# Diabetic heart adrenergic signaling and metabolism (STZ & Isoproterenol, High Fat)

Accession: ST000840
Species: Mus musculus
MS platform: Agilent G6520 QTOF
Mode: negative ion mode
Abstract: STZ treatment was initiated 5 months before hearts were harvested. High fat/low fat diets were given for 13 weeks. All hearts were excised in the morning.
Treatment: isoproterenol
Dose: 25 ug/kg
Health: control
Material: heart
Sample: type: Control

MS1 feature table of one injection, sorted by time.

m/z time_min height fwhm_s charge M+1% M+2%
610.381 2.47 2.7e3 6 1 41 -
239.153 2.47 1.8e3 6 - - -
634.359 2.47 1.5e3 8 1 60 -
485.249 2.47 1.1e3 9 - - -
455.202 2.47 8.6e2 8 - - -
495.205 2.48 2.7e3 5 - - -
467.178 2.48 2.2e3 7 - - -
215.154 2.48 2.1e3 7 - - -
493.190 2.48 1.8e3 8 - - -
521.221 2.48 1.2e3 9 - - -
445.217 2.48 9.8e2 6 - - -
672.524 2.48 9.7e2 20 - - -
844.917 2.48 8.6e2 12 - - -
588.240 2.50 2.2e3 6 - - -
227.055 2.50 1.0e3 6 - - -
794.917 2.50 8.9e2 7 - - -
944.908 2.50 8.2e2 11 - - -
187.123 2.53 2.6e3 8 - - -
794.923 2.53 8.8e2 14 - - -
530.943 2.53 7.9e2 7 - - -
263.032 2.57 1.9e3 15 - - -
820.584 2.57 9.4e2 15 1 67 -
465.114 2.57 8.3e2 6 - - -
265.028 2.58 1.4e3 24 - - -
116.955 2.58 1.0e3 22 - - -
856.497 2.58 8.3e2 26 - - -
112.043 2.60 2.9e3 33 - - -
172.948 2.60 2.3e3 73 - - -
154.938 2.60 1.9e3 25 - - -
552.279 2.60 1.3e3 8 - - -
258.907 2.60 1.1e3 7 - - -
848.470 2.61 3.4e3 23 1 53 52
795.560 2.61 1.2e3 21 - - -
380.962 2.61 8.3e2 17 - - -
258.910 2.66 9.6e2 20 - - -
255.076 2.66 8.7e2 16 - - -
836.488 2.66 8.2e2 29 - - -
159.094 2.68 1.0e3 13 - - -
247.033 2.68 8.3e2 29 - - -
248.961 2.70 1.2e3 54 - - -
514.273 2.70 1.0e3 10 - - -
851.473 2.70 9.9e2 19 - - -
313.083 2.70 8.2e2 6 - - -
794.545 2.71 1.6e3 30 - - -
463.278 2.71 9.8e2 8 - - -
244.054 2.75 3.3e3 25 1 26 -
301.007 2.75 1.4e3 12 - - -
283.096 2.75 9.6e2 8 - - -
322.979 2.76 1.3e3 17 - - -
269.042 2.76 1.1e3 25 - - -
200.046 2.80 1.5e3 27 - - -
326.095 2.80 1.2e3 26 - - -
401.083 2.80 8.7e2 12 - - -
845.601 2.80 8.1e2 25 - - -
302.052 2.83 1.5e3 33 - - -
658.147 2.83 8.2e2 14 - - -
546.240 2.85 4.3e3 12 1 35 -
598.190 2.85 3.6e3 15 - - -
600.199 2.85 2.5e3 12 - - -
599.206 2.85 2.5e3 27 - - -
579.232 2.85 1.1e3 14 - - -
146.019 2.85 1.0e3 62 - - -
1129.467 2.85 8.1e2 8 1 69 67
110.018 2.86 2.7e3 25 - - -
640.173 2.86 2.3e3 12 1 34 67
604.196 2.86 1.4e3 12 - - -
1087.484 2.86 1.2e3 10 1 70 41
140.012 2.86 1.2e3 5 - - -
181.063 2.86 1.0e3 9 - - -
552.287 2.86 9.0e2 11 - - -
329.234 2.88 2.3e3 9 - - -
214.038 2.88 1.7e3 16 - - -
547.243 2.88 1.3e3 7 - - -
711.911 2.88 8.3e2 11 - - -
479.164 2.90 2.3e3 11 - - -
606.259 2.90 1.8e3 11 1 32 -
407.141 2.90 8.3e2 24 - - -
303.219 2.91 3.1e3 13 - - -
578.231 2.91 2.6e3 13 - - -
522.242 2.91 2.6e3 16 - - -
886.525 2.91 1.8e3 29 1 66 -
1047.516 2.91 1.5e3 9 1 61 -
987.551 2.91 1.4e3 10 1 54 -
968.463 2.91 1.3e3 8 1 64 48
946.479 2.91 1.1e3 6 - - -
601.203 2.91 8.7e2 15 - - -
1003.544 2.93 2.9e3 10 1 63 -
266.078 2.93 1.2e3 25 - - -
250.134 2.93 1.1e3 7 - - -
439.259 2.93 8.6e2 13 - - -
321.196 2.95 3.6e3 8 1 25 -
498.242 2.95 2.7e3 13 1 32 -
558.218 2.95 2.6e3 16 1 34 96
1001.530 2.95 2.5e3 10 1 49 -
520.242 2.95 1.3e3 14 - - -
177.155 2.95 8.9e2 8 - - -
1005.559 2.96 3.3e3 9 1 68 29
253.080 2.96 2.9e3 41 - - -
504.287 2.96 2.1e3 14 - - -
285.087 2.96 2.0e3 68 - - -
351.205 2.96 1.6e3 10 - - -
520.237 2.96 1.4e3 13 - - -
395.233 2.96 1.2e3 9 - - -
300.184 2.96 1.0e3 6 - - -
523.248 2.96 9.3e2 9 - - -
962.550 2.96 9.1e2 7 1 83 60
508.314 2.96 9.1e2 8 - - -
223.074 2.96 8.5e2 9 - - -
298.170 2.96 8.3e2 9 - - -
977.532 2.98 2.3e3 9 1 63 55
168.981 2.98 1.8e3 8 - - -
458.248 2.98 1.1e3 11 - - -
140.008 2.98 1.1e3 8 - - -
218.974 2.98 9.6e2 6 - - -
1023.511 2.98 9.3e2 11 1 60 -
499.253 2.98 7.9e2 10 - - -
307.181 3.00 3.7e3 9 1 21 -
534.220 3.00 2.3e3 15 - - -
168.979 3.00 1.9e3 12 - - -
957.564 3.00 1.3e3 11 1 55 -
999.512 3.00 1.1e3 12 1 60 -
915.540 3.00 9.5e2 6 1 72 -
863.494 3.00 9.0e2 20 - - -
304.223 3.00 8.4e2 17 - - -
381.219 3.01 3.1e3 11 1 26 -
506.305 3.01 3.0e3 15 1 40 -
367.210 3.01 2.2e3 10 - - -
241.062 3.01 2.1e3 12 - - -
981.552 3.01 1.5e3 13 1 53 -
889.526 3.01 1.0e3 14 - - -
469.268 3.01 9.0e2 7 - - -
953.528 3.01 8.9e2 9 1 74 -
943.579 3.01 8.5e2 9 - - -
536.229 3.03 4.0e3 15 1 48 -
474.243 3.03 3.5e3 11 1 29 -
959.573 3.03 1.8e3 11 1 48 -
323.177 3.03 1.6e3 8 - - -
937.543 3.03 1.4e3 28 - - -
511.222 3.03 1.3e3 17 - - -
451.267 3.03 1.2e3 12 - - -
258.062 3.03 1.2e3 36 - - -
931.550 3.03 1.1e3 10 - - -
642.537 3.03 8.9e2 9 - - -
962.593 3.05 1.3e3 7 - - -
496.222 3.05 1.2e3 10 - - -
541.252 3.05 1.1e3 20 - - -
289.049 3.05 1.1e3 21 - - -
917.565 3.05 9.9e2 14 - - -
486.267 3.05 8.7e2 15 - - -
163.052 3.06 3.6e3 52 - - -
494.224 3.06 1.9e3 9 - - -
933.561 3.06 1.9e3 11 1 49 -
818.597 3.06 1.2e3 23 - - -
596.201 3.06 1.1e3 20 - - -
955.540 3.06 1.1e3 14 - - -
377.221 3.06 1.0e3 8 - - -
939.541 3.06 9.9e2 13 - - -
455.260 3.06 9.9e2 8 - - -
646.591 3.06 8.4e2 16 - - -
397.211 3.08 3.0e3 11 1 26 -
839.467 3.08 2.2e3 9 1 76 -
512.214 3.08 2.1e3 9 - - -
511.342 3.08 1.1e3 11 - - -
431.098 3.08 1.0e3 25 - - -
983.556 3.08 9.8e2 10 - - -
556.263 3.08 9.8e2 13 - - -
318.968 3.10 1.9e3 6 - - -
554.221 3.10 1.3e3 20 1 51 -
465.112 3.10 1.2e3 12 - - -
485.260 3.10 1.2e3 12 - - -
223.072 3.10 1.0e3 18 - - -
435.190 3.10 1.0e3 12 - - -
709.348 3.10 9.3e2 7 - - -
494.304 3.11 2.5e3 24 - - -
509.201 3.11 8.8e2 8 - - -
815.461 3.13 3.4e3 10 1 43 -
213.114 3.13 3.1e3 41 - - -
494.297 3.13 2.5e3 7 - - -
289.127 3.13 2.3e3 29 - - -
349.190 3.13 2.2e3 9 - - -
848.470 3.13 1.7e3 11 - - -
271.091 3.15 1.3e3 33 - - -
269.041 3.15 1.1e3 34 - - -
288.152 3.15 8.6e2 28 - - -
862.495 3.16 2.1e3 27 - - -
936.543 3.16 1.7e3 27 - - -
130.984 3.16 8.5e2 42 - - -
168.057 3.18 3.0e3 26 - - -
263.104 3.18 2.6e3 30 - - -
912.505 3.18 2.3e3 15 1 70 -
60.989 3.18 1.3e3 26 - - -
1186.111 3.18 1.2e3 8 - - -
938.535 3.18 1.2e3 32 - - -
592.341 3.18 1.1e3 28 - - -
569.234 3.20 1.4e3 10 - - -
110.025 3.20 9.7e2 11 - - -
537.358 3.20 8.1e2 31 - - -
495.302 3.20 8.0e2 12 - - -
512.212 3.21 8.7e2 5 - - -
868.494 3.23 3.8e3 19 - - -
268.970 3.23 3.4e3 10 - - -
383.126 3.23 2.0e3 11 1 28 50
269.036 3.23 1.1e3 11 - - -
143.035 3.24 1.1e3 20 - - -
588.407 3.26 2.6e3 14 1 40 -
184.009 3.28 1.4e3 11 - - -
445.348 3.28 1.2e3 35 - - -
399.108 3.28 8.0e2 17 - - -
309.136 3.29 1.7e3 5 - - -
208.131 3.29 1.5e3 12 - - -
418.279 3.29 1.2e3 11 - - -
251.119 3.29 1.1e3 10 - - -
369.106 3.31 3.1e3 27 - - -
434.218 3.31 2.7e3 11 - - -
143.031 3.31 1.8e3 12 - - -
836.507 3.31 1.6e3 15 - - -
176.032 3.31 1.3e3 8 - - -
371.111 3.31 1.0e3 9 - - -
812.484 3.33 1.7e3 32 1 51 -
546.402 3.33 9.7e2 12 - - -
446.316 3.34 2.0e3 13 - - -
914.516 3.34 1.5e3 37 - - -
836.512 3.34 1.5e3 27 1 57 -
141.009 3.34 1.2e3 83 - - -
460.324 3.34 9.4e2 9 - - -
337.080 3.34 8.8e2 23 - - -
314.156 3.36 1.8e3 9 - - -
435.224 3.36 9.4e2 14 - - -
937.972 3.36 9.1e2 89 - - -
824.483 3.36 8.5e2 16 - - -
843.489 3.38 4.1e3 18 1 53 -
815.485 3.38 1.7e3 8 - - -
822.537 3.38 1.1e3 33 - - -
735.492 3.38 8.1e2 20 - - -
337.170 3.38 7.9e2 10 - - -
399.236 3.39 1.8e3 10 - - -
355.100 3.39 1.1e3 11 - - -
657.550 3.39 9.3e2 46 - - -
834.496 3.39 9.2e2 41 - - -
685.560 3.39 8.2e2 7 - - -
764.493 3.39 8.0e2 23 - - -
736.499 3.41 1.2e3 32 - - -
813.478 3.41 1.1e3 10 - - -
92.922 3.41 9.3e2 40 - - -
410.133 3.41 8.4e2 7 - - -
560.413 3.43 3.7e3 14 1 40 16
275.155 3.43 2.6e3 12 1 22 -
389.243 3.43 1.7e3 15 - - -
850.486 3.43 1.1e3 15 - - -
915.517 3.43 8.5e2 33 1 58 -
820.498 3.44 3.6e3 11 - - -
151.053 3.44 3.2e3 51 - - -
762.497 3.44 1.3e3 16 - - -
247.036 3.44 9.7e2 12 - - -
658.553 3.44 9.5e2 43 - - -
778.501 3.44 8.6e2 19 - - -
849.497 3.44 8.3e2 20 - - -
804.504 3.44 8.0e2 37 - - -
323.151 3.46 1.5e3 7 - - -
283.017 3.46 1.5e3 40 - - -
474.344 3.46 1.1e3 13 - - -
242.066 3.48 2.9e3 40 - - -
223.088 3.48 2.0e3 11 - - -
283.123 3.49 1.4e3 9 - - -
176.035 3.49 1.2e3 94 - - -
154.939 3.49 1.1e3 28 - - -
165.067 3.51 3.4e3 55 - - -
222.087 3.51 2.0e3 49 - - -
869.504 3.51 1.8e3 32 1 56 -
258.061 3.51 1.8e3 44 - - -
323.156 3.51 1.2e3 6 - - -
913.538 3.51 1.1e3 10 - - -
616.438 3.53 2.2e3 27 1 55 -
353.111 3.53 1.4e3 20 - - -
845.500 3.53 9.1e2 5 - - -
646.583 3.53 8.4e2 19 1 49 -
620.575 3.53 8.3e2 56 - - -
383.282 3.54 3.2e3 12 1 32 -
256.222 3.54 1.3e3 5 - - -
315.122 3.54 1.0e3 8 - - -
383.278 3.56 3.1e3 8 1 33 -
339.098 3.56 1.1e3 10 - - -
381.268 3.56 1.0e3 8 - - -
309.140 3.56 9.7e2 10 - - -
817.600 3.58 1.0e3 8 - - -
850.507 3.58 8.8e2 6 - - -
286.090 3.58 8.7e2 7 - - -
271.091 3.59 1.2e3 6 - - -
411.308 3.59 1.1e3 8 - - -
212.076 3.59 1.0e3 13 - - -
824.497 3.59 8.9e2 18 - - -
343.248 3.61 4.1e3 16 - - -
114.023 3.61 2.9e3 31 - - -
385.292 3.61 1.7e3 14 - - -
479.156 3.61 1.1e3 21 - - -
860.515 3.63 3.7e3 48 - - -
393.233 3.64 1.2e3 11 - - -
344.254 3.66 1.4e3 10 - - -
735.387 3.66 1.2e3 17 - - -
874.528 3.68 3.3e3 49 1 58 -
733.371 3.68 1.8e3 15 1 51 -
286.247 3.68 1.3e3 16 - - -
734.372 3.68 1.1e3 14 - - -
387.307 3.68 1.0e3 5 - - -
986.564 3.69 1.8e3 23 - - -
386.195 3.69 1.7e3 9 - - -
361.291 3.69 1.5e3 9 - - -
395.207 3.69 1.4e3 19 - - -
409.219 3.71 4.2e3 16 - - -
229.184 3.71 3.8e3 16 1 19 -
175.139 3.71 3.1e3 15 - - -
411.217 3.71 2.6e3 13 - - -
193.113 3.71 2.2e3 14 - - -
231.197 3.71 1.3e3 5 - - -
318.993 3.71 1.0e3 31 - - -
858.500 3.71 9.9e2 26 - - -
359.102 3.71 9.1e2 20 - - -
201.150 3.71 8.4e2 9 - - -
479.163 3.71 8.4e2 13 - - -
135.109 3.73 2.9e3 16 - - -
219.127 3.73 2.2e3 17 - - -
349.200 3.73 2.1e3 15 - - -
121.095 3.73 1.5e3 15 - - -
391.255 3.73 1.3e3 9 - - -
163.064 3.73 1.2e3 11 - - -
389.203 3.73 1.2e3 11 - - -
401.150 3.73 1.1e3 16 - - -
153.083 3.73 1.1e3 17 - - -
677.430 3.74 3.3e3 11 1 51 -
861.518 3.74 2.3e3 35 - - -
243.051 3.74 1.8e3 32 - - -
959.614 3.74 1.4e3 20 1 54 -
147.109 3.74 1.3e3 15 - - -
681.461 3.74 1.2e3 12 - - -
987.567 3.74 1.2e3 23 - - -
149.126 3.74 1.2e3 16 - - -
283.094 3.74 9.8e2 8 - - -
387.185 3.76 3.8e3 13 - - -
249.173 3.76 2.0e3 15 - - -
221.144 3.76 1.3e3 15 - - -
161.124 3.76 1.3e3 15 - - -
539.278 3.76 1.2e3 8 - - -
351.218 3.76 1.1e3 10 - - -
846.576 3.76 9.7e2 7 - - -
499.342 3.76 8.4e2 8 - - -
195.058 3.76 8.1e2 9 - - -
511.305 3.78 3.6e3 15 1 35 19
679.444 3.78 2.6e3 12 1 40 -
828.515 3.78 2.2e3 49 1 61 -
177.155 3.78 1.7e3 19 - - -
777.505 3.78 1.0e3 11 - - -
801.480 3.78 1.0e3 20 - - -
403.156 3.78 9.2e2 15 - - -
387.312 3.78 9.2e2 8 - - -
412.231 3.78 8.5e2 16 - - -
167.099 3.78 8.0e2 8 - - -
924.462 3.79 2.1e3 53 - - -
361.294 3.79 1.6e3 12 - - -
221.141 3.79 9.3e2 9 - - -
319.249 3.81 4.2e3 14 1 26 -
619.456 3.81 2.3e3 32 - - -
653.430 3.81 1.5e3 11 - - -
960.614 3.81 1.0e3 13 - - -
655.449 3.83 1.0e3 11 - - -
818.482 3.84 3.2e3 22 - - -
631.448 3.84 1.7e3 11 - - -
629.435 3.84 1.2e3 13 - - -
391.266 3.84 1.1e3 8 - - -
778.513 3.84 1.0e3 27 - - -
922.461 3.86 2.7e3 51 1 55 -
318.237 3.86 1.8e3 17 - - -
397.314 3.86 8.7e2 16 - - -
630.442 3.86 8.7e2 10 - - -
231.199 3.87 1.6e3 15 - - -
487.304 3.87 1.5e3 15 - - -
633.462 3.87 1.0e3 10 - - -
1135.771 3.89 2.6e3 11 1 82 -
925.466 3.89 1.4e3 26 - - -
405.247 3.89 1.2e3 12 - - -
737.498 3.89 8.9e2 9 - - -
1138.805 3.91 3.6e3 15 1 69 32
900.544 3.91 3.3e3 49 - - -
311.146 3.91 1.3e3 9 - - -
606.437 3.91 9.3e2 6 - - -
607.448 3.92 1.7e3 9 - - -
1131.747 3.92 1.3e3 24 - - -
947.596 3.92 8.8e2 6 - - -
341.200 3.94 3.7e3 23 - - -
489.323 3.94 2.9e3 14 - - -
362.223 3.94 1.4e3 16 - - -
364.312 3.94 1.2e3 11 - - -
219.029 3.94 9.2e2 27 - - -
481.266 3.96 3.1e3 15 1 29 -
838.500 3.96 2.6e3 22 - - -
901.548 3.96 2.0e3 50 - - -
95.008 3.96 1.7e3 63 - - -
716.498 3.96 1.6e3 23 - - -
611.479 3.96 8.9e2 5 - - -
762.496 3.96 8.7e2 4 - - -
795.493 3.97 3.8e3 31 1 59 -
